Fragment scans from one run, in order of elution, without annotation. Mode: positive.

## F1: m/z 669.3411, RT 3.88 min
strong (>30%): 337.1598 369.1863 607.3037
medium (5-30%): 261.1069 293.1334

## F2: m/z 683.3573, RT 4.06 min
strong (>30%): 683.3568
medium (5-30%): 163.0729 177.0885 207.0993 293.1335 337.1595 369.1869 651.3312
weak (<5%): 222.1029 576.8985

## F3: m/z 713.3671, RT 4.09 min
strong (>30%): 337.1600 369.1864 651.3304
medium (5-30%): 177.0886 207.0991 413.2124 683.3566
weak (<5%): 261.1074

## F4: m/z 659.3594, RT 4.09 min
strong (>30%): 177.0886 207.0992 283.1517
medium (5-30%): 163.0730 239.1256 253.1411 269.1360 301.1624

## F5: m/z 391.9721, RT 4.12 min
strong (>30%): 391.9720
medium (5-30%): 90.9767 149.0234 150.0270 245.1180 290.0802
weak (<5%): 85.0829 282.9055 363.0660

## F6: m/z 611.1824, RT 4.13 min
strong (>30%): 373.1343 401.1293 489.1451
medium (5-30%): 176.0705 314.0819 372.1273 390.1346 418.1301 429.1247 461.1498

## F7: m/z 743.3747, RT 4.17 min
strong (>30%): 337.1606 367.1719 681.3412
medium (5-30%): 177.0885 207.0977 369.1825 399.1959 413.2125 445.2161 713.3644

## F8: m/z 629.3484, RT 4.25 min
strong (>30%): 177.0886 207.0993 283.1518
medium (5-30%): 253.1420 301.1624

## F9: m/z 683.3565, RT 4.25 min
strong (>30%): 337.1602
medium (5-30%): 369.1868 683.3570

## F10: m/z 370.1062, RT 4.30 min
strong (>30%): 261.0790 339.0871 370.1078
medium (5-30%): 168.0447 216.1048 233.0847 283.1576 312.0646 340.0949 341.9969

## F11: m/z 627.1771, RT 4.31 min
strong (>30%): 314.0817 389.1299 417.1241
medium (5-30%): 137.0599 274.0862 361.1349 371.1177 391.1213 416.1167 523.1654

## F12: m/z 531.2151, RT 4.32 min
strong (>30%): 133.0650 399.1595
medium (5-30%): 105.0701 353.1182 367.1349
weak (<5%): 337.8853 515.1818

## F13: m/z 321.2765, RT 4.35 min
strong (>30%): 209.1513 321.2769

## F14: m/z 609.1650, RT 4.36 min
strong (>30%): 137.0599 417.1240
medium (5-30%): 121.0286 361.1341 371.1191 388.1217 389.1294 416.1161 441.1235
weak (<5%): 387.1137

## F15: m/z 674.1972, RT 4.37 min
strong (>30%): 137.0599 414.1359 442.1317 521.1174
medium (5-30%): 441.1240 493.1219 545.1513 546.1529 549.1802
weak (<5%): 214.9701

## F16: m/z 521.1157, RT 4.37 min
strong (>30%): 414.1366 442.1315 493.1216 521.1176
medium (5-30%): 385.1345 397.1340 398.1389 413.1285 441.1240

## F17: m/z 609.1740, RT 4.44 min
strong (>30%): 137.0599 417.1244 441.1241
medium (5-30%): 385.1343 389.1292 413.1294 416.1162 473.1505 490.1675 549.1857

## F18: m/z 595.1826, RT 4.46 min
strong (>30%): 121.0285 137.0599 441.1232 459.1346
medium (5-30%): 144.0446 314.0820 413.1293 417.1236 425.1294 443.1402

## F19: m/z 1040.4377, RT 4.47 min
strong (>30%): 534.1588 549.1815 577.1766
medium (5-30%): 119.0858 546.1606
weak (<5%): 135.0810 518.1627

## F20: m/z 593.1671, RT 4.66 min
strong (>30%): 546.1580 593.1713
medium (5-30%): 415.1083 477.1603 505.1552 506.1632 533.1501 545.1494 547.1661 561.1454

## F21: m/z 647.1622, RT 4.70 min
strong (>30%): 312.0636 328.0409
medium (5-30%): 326.0791 327.0865 343.0645

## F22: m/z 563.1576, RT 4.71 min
strong (>30%): 119.0495 535.1645 563.1618
medium (5-30%): 107.0494 274.0856 385.1340 417.1236 507.1693 517.1555 545.1543

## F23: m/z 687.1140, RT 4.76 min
strong (>30%): 137.0599 519.0345 551.0602
medium (5-30%): 160.0762 463.0467 491.0398 568.0806 596.0725 613.4621 627.0922

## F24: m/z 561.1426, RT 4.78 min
strong (>30%): 272.0711 516.1468 517.1547 518.1632 533.1539 561.1362
medium (5-30%): 244.0756 489.1598 500.1505 505.1553

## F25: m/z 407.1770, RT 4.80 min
strong (>30%): 287.1323
medium (5-30%): 305.1431 361.1698
weak (<5%): 307.1352

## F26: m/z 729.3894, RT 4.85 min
strong (>30%): 287.1323 305.1429 361.1691
medium (5-30%): 328.1591 407.1748

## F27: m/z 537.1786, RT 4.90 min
strong (>30%): 505.1553
medium (5-30%): 107.0494 170.0604 236.1076 248.1075 276.1016 477.1602 537.1719
weak (<5%): 130.0653

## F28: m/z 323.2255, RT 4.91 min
strong (>30%): 137.0000
medium (5-30%): 155.0106 193.0631 211.0734 267.1361
weak (<5%): 109.0052 231.1743 323.2221

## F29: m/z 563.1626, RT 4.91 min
strong (>30%): 318.0770 545.1474 563.1604
medium (5-30%): 173.0236 189.8389 274.0861 287.3039 313.3423 434.3028 535.1719

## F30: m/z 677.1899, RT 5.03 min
strong (>30%): 219.0631 453.1216
medium (5-30%): 439.1090 526.1121 540.1271 541.1374 677.1925
weak (<5%): 494.1452 497.1080

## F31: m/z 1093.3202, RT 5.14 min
strong (>30%): 519.1708 546.1569 547.1635
medium (5-30%): 491.1779 518.1608
weak (<5%): 398.1417

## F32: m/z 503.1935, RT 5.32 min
strong (>30%): 198.9890 315.1626 383.1511 457.1878
medium (5-30%): 166.9624 373.2365

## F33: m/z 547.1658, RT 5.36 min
strong (>30%): 491.1757 519.1707 547.1649
medium (5-30%): 391.1089 397.1346 398.1412 409.1213 490.1662
weak (<5%): 425.1260 502.1676

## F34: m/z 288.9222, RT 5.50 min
strong (>30%): 90.9768 220.9348

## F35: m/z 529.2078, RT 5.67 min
strong (>30%): 198.9890 341.1792 409.1667 483.2037
medium (5-30%): 399.2521
weak (<5%): 91.9039 166.9631 324.8924

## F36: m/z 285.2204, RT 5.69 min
strong (>30%): 267.2109 285.2189
medium (5-30%): 81.0700 95.0855 109.1014 131.0859 145.1012 173.1324 187.1479 201.1641

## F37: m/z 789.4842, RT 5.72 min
strong (>30%): 317.1787
medium (5-30%): 102.8868 335.1897 344.2828 358.2090 391.2166 618.7875
weak (<5%): 190.9417 473.4788 577.2655

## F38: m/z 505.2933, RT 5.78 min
strong (>30%): 505.2919
medium (5-30%): 198.9891 375.2524 385.1666 459.2038
weak (<5%): 140.1437 317.1815 355.2249 385.2157 391.2208

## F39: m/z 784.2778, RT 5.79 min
strong (>30%): 159.0444 400.1181 784.2773
medium (5-30%): 103.0540 121.0285 131.0491
weak (<5%): 147.0434 310.8495 744.2584

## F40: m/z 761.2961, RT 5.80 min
strong (>30%): 159.0443 191.0705
medium (5-30%): 103.0545 121.0285 131.0493 279.1020 335.1285 377.1399 761.2937
weak (<5%): 251.1077

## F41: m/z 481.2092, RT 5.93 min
strong (>30%): 198.9892 361.1672 435.2035
medium (5-30%): 311.1895 351.2506 379.1771
weak (<5%): 97.0262 166.9634

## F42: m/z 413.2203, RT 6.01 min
strong (>30%): 311.1898
medium (5-30%): 293.1792 329.2002 334.2042 367.2169

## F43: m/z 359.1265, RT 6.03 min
strong (>30%): 88.0218 116.0531 172.1157 359.1263
weak (<5%): 243.0725

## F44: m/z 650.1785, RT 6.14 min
strong (>30%): 564.1611 582.1723 618.1489
medium (5-30%): 177.0359 215.1074 244.0788 256.0783 279.0782 284.0762 286.0904

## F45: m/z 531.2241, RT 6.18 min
strong (>30%): 198.9892 343.1952 411.1827 485.2196
medium (5-30%): 166.9637 384.2185 401.2659 411.1284
weak (<5%): 91.9062 503.1745

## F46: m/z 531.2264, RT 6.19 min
strong (>30%): 198.9891 343.1954 411.1827 485.2200
medium (5-30%): 401.2683
weak (<5%): 377.4273

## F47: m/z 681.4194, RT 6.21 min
strong (>30%): 177.0885 207.0991
medium (5-30%): 253.1413 283.1513 509.2862 521.2839 541.3146 573.3381 617.3655 649.3935

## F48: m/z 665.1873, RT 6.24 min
strong (>30%): 583.2607 665.1840
medium (5-30%): 337.0988 376.1218 585.2607
weak (<5%): 95.0493

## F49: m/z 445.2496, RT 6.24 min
strong (>30%): 173.0424 377.2666
medium (5-30%): 90.9768
weak (<5%): 95.0858

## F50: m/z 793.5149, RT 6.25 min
strong (>30%): 319.1948 337.2056 393.2318
medium (5-30%): 360.2224 439.2369

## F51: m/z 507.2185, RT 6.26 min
strong (>30%): 198.9892 387.1824 461.2197
medium (5-30%): 319.1925 337.2049 377.2658 461.1581
weak (<5%): 415.2145

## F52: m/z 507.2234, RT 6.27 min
strong (>30%): 198.9884 387.1832 461.2177
medium (5-30%): 91.9035 92.0282 232.1682 344.6563 377.2646 466.2979

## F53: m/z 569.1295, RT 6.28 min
strong (>30%): 459.2027 461.2002
medium (5-30%): 149.0688 175.0481 423.2262 495.1792 497.1761 531.1567 533.1533

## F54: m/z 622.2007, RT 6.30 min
strong (>30%): 586.2234 622.2009
weak (<5%): 135.0809

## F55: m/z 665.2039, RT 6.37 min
strong (>30%): 665.2042
medium (5-30%): 91.9047 163.0731 239.1255 443.1548 452.2245 563.2983 569.2139 583.2526 585.2744

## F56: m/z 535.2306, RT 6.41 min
strong (>30%): 517.2234 535.2283
medium (5-30%): 262.9237 489.2270 502.2001
weak (<5%): 194.9359 474.2064

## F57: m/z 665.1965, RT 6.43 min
strong (>30%): 583.2606 585.2742 665.1933
medium (5-30%): 95.0492 334.1115 337.0998
weak (<5%): 389.0927 403.1407 600.2983

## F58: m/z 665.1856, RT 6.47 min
strong (>30%): 583.2609 665.1857
medium (5-30%): 95.0493 337.0989 389.0931 585.2648

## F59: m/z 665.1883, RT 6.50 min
strong (>30%): 583.2610 665.1910
medium (5-30%): 337.0977 585.2687
weak (<5%): 389.0934

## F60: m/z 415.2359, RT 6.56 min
strong (>30%): 313.2054 331.2161
medium (5-30%): 295.1938 336.2219 369.2313 415.2356
weak (<5%): 354.2325

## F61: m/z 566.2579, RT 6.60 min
strong (>30%): 516.2208 534.2325
medium (5-30%): 177.0379 226.9514 230.0627 231.0720 241.1604 256.0798 270.0955 472.2335

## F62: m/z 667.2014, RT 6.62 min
strong (>30%): 585.2768 667.2017
medium (5-30%): 339.1141 391.1089 587.2791
weak (<5%): 97.0650

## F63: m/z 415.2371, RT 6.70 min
strong (>30%): 313.2056 331.2159
medium (5-30%): 80.9482 90.9769 295.1937 336.2218 369.2343 415.2380
weak (<5%): 220.9357

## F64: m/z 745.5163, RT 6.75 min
strong (>30%): 313.2054 331.2160 415.2375
medium (5-30%): 295.1945 336.2208 369.2327 387.2427 607.4615 625.4703
weak (<5%): 354.2318

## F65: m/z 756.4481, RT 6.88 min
strong (>30%): 756.4485
medium (5-30%): 432.2550 460.2505 626.3848
weak (<5%): 117.9209 246.0933 346.6791 416.2244 430.2404 541.2757

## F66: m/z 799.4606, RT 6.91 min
strong (>30%): 799.4615
medium (5-30%): 186.9800 188.0684 306.2028 453.2742 539.3120 573.6440 606.3834 641.4648 652.3930

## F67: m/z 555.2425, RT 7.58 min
strong (>30%): 537.2265 555.2375
medium (5-30%): 91.0575 223.0639 225.0429 285.0091 286.0090 299.0626 355.0699 356.0710

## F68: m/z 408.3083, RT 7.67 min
strong (>30%): 81.0188 94.0265 221.1756 250.1781
medium (5-30%): 136.0738 150.0890 164.1051 178.1207 206.1515 266.1736

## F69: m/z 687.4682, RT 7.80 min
strong (>30%): 177.0885 207.0989
medium (5-30%): 163.0732 253.1418 283.1509 515.3341 547.3597 579.3843 687.4651
weak (<5%): 655.4429

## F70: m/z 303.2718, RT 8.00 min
strong (>30%): 303.2723
medium (5-30%): 85.1014 90.9768
weak (<5%): 111.9892 226.8365 272.8403

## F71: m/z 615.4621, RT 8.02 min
strong (>30%): 187.0577 615.4597
medium (5-30%): 243.8678 451.3904
weak (<5%): 93.0696 219.1535 260.8206 396.3315

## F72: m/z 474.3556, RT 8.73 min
strong (>30%): 196.0582
medium (5-30%): 179.0316 474.3565

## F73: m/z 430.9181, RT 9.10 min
strong (>30%): 90.9768 158.9644 226.9519

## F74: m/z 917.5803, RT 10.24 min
strong (>30%): 547.2343 607.2559
medium (5-30%): 459.8082 489.2300 501.2306 519.2421 531.2384 575.2302 579.2605 639.2811

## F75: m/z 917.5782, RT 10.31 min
strong (>30%): 547.2340 607.2556
medium (5-30%): 501.2255 519.2403 531.2379 575.2308 579.2568 639.2798
weak (<5%): 547.1556

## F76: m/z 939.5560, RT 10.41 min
strong (>30%): 553.2219
medium (5-30%): 583.1878 629.2446 643.2062 661.2686 939.5599

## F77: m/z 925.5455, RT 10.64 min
strong (>30%): 539.2055 647.2474 925.5422
medium (5-30%): 456.9040 555.4001 571.2326 583.1971 615.2232 669.5617
weak (<5%): 141.0464

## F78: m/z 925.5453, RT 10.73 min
strong (>30%): 539.2057 647.2482 925.5473
medium (5-30%): 583.1960 615.2215

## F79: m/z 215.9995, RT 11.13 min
strong (>30%): 87.9771 173.9888

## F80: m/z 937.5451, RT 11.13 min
strong (>30%): 551.2081 659.2462
medium (5-30%): 286.9256 595.1938 624.4651 627.2285 937.5450

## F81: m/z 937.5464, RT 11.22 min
strong (>30%): 551.2065 659.2469 937.5498
medium (5-30%): 523.2104 595.1925 627.2232
weak (<5%): 312.9460 673.7272 801.6025

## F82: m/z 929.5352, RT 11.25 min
strong (>30%): 543.2007 651.2439
medium (5-30%): 91.9022 91.9073 528.1779 535.2726 619.2190 929.5314
weak (<5%): 314.9005 921.5695

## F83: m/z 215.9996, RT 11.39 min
strong (>30%): 87.9771 173.9887
weak (<5%): 123.0807

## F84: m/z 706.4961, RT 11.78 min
strong (>30%): 439.2038 495.2662 551.3287 607.3913 663.4548
medium (5-30%): 327.0783 383.1410

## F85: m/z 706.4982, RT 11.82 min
strong (>30%): 439.2038 495.2660 551.3282 607.3920 663.4525
medium (5-30%): 327.0789 383.1413
weak (<5%): 656.6190

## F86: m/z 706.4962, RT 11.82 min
strong (>30%): 439.2036 495.2667 551.3264 607.3917 663.4545
medium (5-30%): 327.0794 383.1415
weak (<5%): 109.0863 368.7392

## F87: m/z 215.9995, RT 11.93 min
strong (>30%): 87.9771 173.9888
weak (<5%): 123.0804

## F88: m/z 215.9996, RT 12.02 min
strong (>30%): 87.9772 173.9889

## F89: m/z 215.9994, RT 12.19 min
strong (>30%): 87.9772 173.9889
weak (<5%): 175.0342

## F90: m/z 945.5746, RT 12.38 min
strong (>30%): 577.2432 637.2662 669.2921
medium (5-30%): 531.2410 561.2526 605.2416 609.2716
weak (<5%): 169.9054 505.2241 521.2189

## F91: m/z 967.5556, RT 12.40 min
strong (>30%): 583.2318 691.2740
medium (5-30%): 659.2485 967.5546

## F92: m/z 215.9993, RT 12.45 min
strong (>30%): 87.9771 173.9889
weak (<5%): 123.0805

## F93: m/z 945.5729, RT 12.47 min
strong (>30%): 577.2444 637.2665
medium (5-30%): 531.2379 561.2504 605.2401 609.2725 669.2924
weak (<5%): 348.3393 505.2205 549.2477

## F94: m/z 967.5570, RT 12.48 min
strong (>30%): 583.2320 691.2767
medium (5-30%): 524.1805 659.2463 967.5602
weak (<5%): 525.1897

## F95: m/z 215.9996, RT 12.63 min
strong (>30%): 87.9772 173.9888
weak (<5%): 175.0347

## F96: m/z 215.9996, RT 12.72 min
strong (>30%): 87.9772 173.9888

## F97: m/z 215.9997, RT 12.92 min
strong (>30%): 87.9772 173.9890
medium (5-30%): 175.0345
weak (<5%): 123.0804

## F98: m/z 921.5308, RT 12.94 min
strong (>30%): 625.2216
medium (5-30%): 519.1965 537.2053 549.2050 565.2041 575.1904 593.1943 642.2300 643.2332 781.7343

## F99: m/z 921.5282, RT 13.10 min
strong (>30%): 625.2225
medium (5-30%): 519.1960 537.2048 549.2048 565.1993 575.1876 593.1980 642.2209 643.2328
weak (<5%): 583.2130

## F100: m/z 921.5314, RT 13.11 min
strong (>30%): 625.2229
medium (5-30%): 519.1967 537.2020 549.2064 565.2011 575.1855 593.1967 642.2249 643.2318 868.7020

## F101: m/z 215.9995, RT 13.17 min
strong (>30%): 87.9772 173.9888

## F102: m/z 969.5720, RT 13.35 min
strong (>30%): 583.2322 691.2753 969.5729
medium (5-30%): 496.0581 627.2243 659.2488
weak (<5%): 524.1867

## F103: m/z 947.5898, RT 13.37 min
strong (>30%): 577.2467 609.2711 637.2678 669.2930
medium (5-30%): 561.2518 595.2522 605.2421 668.2885 765.8216 947.5974

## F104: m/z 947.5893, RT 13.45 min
strong (>30%): 577.2454 637.2668
medium (5-30%): 531.2407 549.2510 561.2509 605.2411 609.2722 669.2933

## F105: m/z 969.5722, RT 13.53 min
strong (>30%): 583.2324 691.2746
medium (5-30%): 659.2496 969.5735
weak (<5%): 524.1811

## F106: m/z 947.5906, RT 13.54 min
strong (>30%): 577.2463 637.2675
medium (5-30%): 474.7551 549.2462 561.2483 605.2392 609.2716 637.1737 669.2939 853.1564

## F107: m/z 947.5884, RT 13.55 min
strong (>30%): 577.2462 637.2661
medium (5-30%): 561.2505 609.2729 669.2905 927.9576

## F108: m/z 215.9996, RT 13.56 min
strong (>30%): 87.9772 173.9890

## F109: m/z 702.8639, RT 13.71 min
strong (>30%): 90.9768 158.9643 226.9519
medium (5-30%): 294.9391 362.9271 430.9142

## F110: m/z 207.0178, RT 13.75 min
strong (>30%): 115.9642 133.9748
medium (5-30%): 116.9721 156.9909 165.9912 184.0017

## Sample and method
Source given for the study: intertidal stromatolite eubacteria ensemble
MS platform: Q Exactive
Preparation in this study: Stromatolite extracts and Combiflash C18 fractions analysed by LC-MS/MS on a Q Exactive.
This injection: setting: intertidal pool
Study: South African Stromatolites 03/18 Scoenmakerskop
